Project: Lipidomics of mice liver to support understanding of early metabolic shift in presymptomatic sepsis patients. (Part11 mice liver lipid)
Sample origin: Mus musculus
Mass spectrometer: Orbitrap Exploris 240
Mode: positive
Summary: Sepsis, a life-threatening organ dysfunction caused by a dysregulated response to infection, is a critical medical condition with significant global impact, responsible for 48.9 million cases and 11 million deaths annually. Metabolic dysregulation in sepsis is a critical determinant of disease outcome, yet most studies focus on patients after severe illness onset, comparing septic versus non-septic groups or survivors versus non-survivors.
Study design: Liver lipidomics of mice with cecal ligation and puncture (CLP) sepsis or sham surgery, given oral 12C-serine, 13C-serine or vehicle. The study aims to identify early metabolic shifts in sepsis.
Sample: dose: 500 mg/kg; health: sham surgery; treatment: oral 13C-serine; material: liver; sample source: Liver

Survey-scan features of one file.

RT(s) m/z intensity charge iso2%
410 894.033 9.7e5 - -
410 868.027 5.5e5 - -
411 912.198 1.5e6 - -
411 913.527 9.8e5 - -
411 706.539 2.6e6 1 12
411 886.510 7.8e5 - -
413 758.561 3.6e5 - -
413 969.262 3.6e5 - -
413 512.415 2.5e5 - -
413 874.542 2.3e5 - -
413 468.390 2.3e5 - -
413 865.626 4.2e5 - -
413 526.431 2.3e5 - -
414 968.258 3.4e5 - -
414 948.497 2.3e5 - -
414 730.244 2.3e5 - -
414 1164.137 2.0e5 1 -
414 731.246 2.0e5 - -
414 792.088 2.0e5 - -
414 704.212 1.9e5 - -
415 878.282 2.3e5 - -
415 776.579 2.3e5 - -
415 723.537 2.0e5 - -
416 760.200 4.7e5 - -
416 609.449 3.9e5 1 -
416 761.202 3.7e5 1 35
416 632.525 2.2e5 1 -
417 604.494 4.4e5 1 -
417 625.423 3.5e5 1 -
418 1014.247 2.0e5 1 -
419 986.216 4.8e5 - -
419 760.629 2.5e5 - -
419 1000.268 2.4e5 1 91
419 870.541 8.1e5 1 31
419 858.526 7.4e5 - -
419 987.216 4.8e5 1 53
419 874.492 4.2e5 1 -
419 764.522 3.9e5 - -
419 912.215 3.7e5 - -
419 984.526 2.7e5 - -
419 798.918 2.0e5 - -
419 791.587 2.0e5 - -
420 916.537 4.7e5 1 -
420 833.506 3.6e5 - -
420 988.547 2.5e5 1 -
420 1042.279 2.0e5 1 89
421 435.770 2.1e5 - -
421 896.472 2.0e5 1 -
422 686.219 9.3e5 1 57
422 792.592 3.9e5 1 -
422 752.522 2.2e5 1 -
423 716.518 1.9e5 - -
424 714.507 4.9e5 1 -
427 214.918 2.9e5 - -
427 350.892 2.8e5 - -
427 228.105 2.2e5 - -
428 282.905 3.2e5 - -
428 288.922 2.6e5 - -
428 746.188 2.6e5 - -
429 556.442 2.1e5 - -
429 800.322 1.4e6 1 55
429 667.176 1.1e6 1 41
429 771.273 4.1e5 - -
429 765.191 3.8e5 - -
429 758.278 2.3e5 1 -
429 359.029 2.1e5 - -
429 445.120 2.1e5 - -
430 785.285 3.7e5 - -
430 429.089 2.2e5 - -
431 790.248 9.0e5 1 50
431 786.310 8.7e5 1 54
431 355.070 3.4e5 - -
431 864.232 2.6e5 - -
431 242.121 2.1e5 - -
431 837.198 5.1e5 - -
431 838.199 4.4e5 - -
431 236.168 2.8e5 - -
431 625.424 1.9e5 - -
432 760.200 1.8e6 1 65
432 539.164 6.9e5 - -
432 300.145 5.2e5 - -
432 371.240 5.0e5 - -
432 931.529 4.6e5 - -
432 510.489 2.7e5 - -
433 754.535 1.3e6 - -
433 993.498 6.0e5 - -
433 829.556 5.1e5 - -
433 925.513 2.1e6 1 -
433 704.523 6.4e5 - -
434 960.651 5.9e5 - -
436 410.762 1.2e6 - -
437 629.542 1.3e6 - -
437 890.576 1.1e6 - -
438 623.502 2.3e6 - -
438 1184.308 1.1e6 - -
438 837.610 2.1e6 1 -
438 792.519 1.9e6 - -
438 848.474 9.8e5 - -
438 803.480 8.9e5 - -
439 794.059 1.6e6 2 -
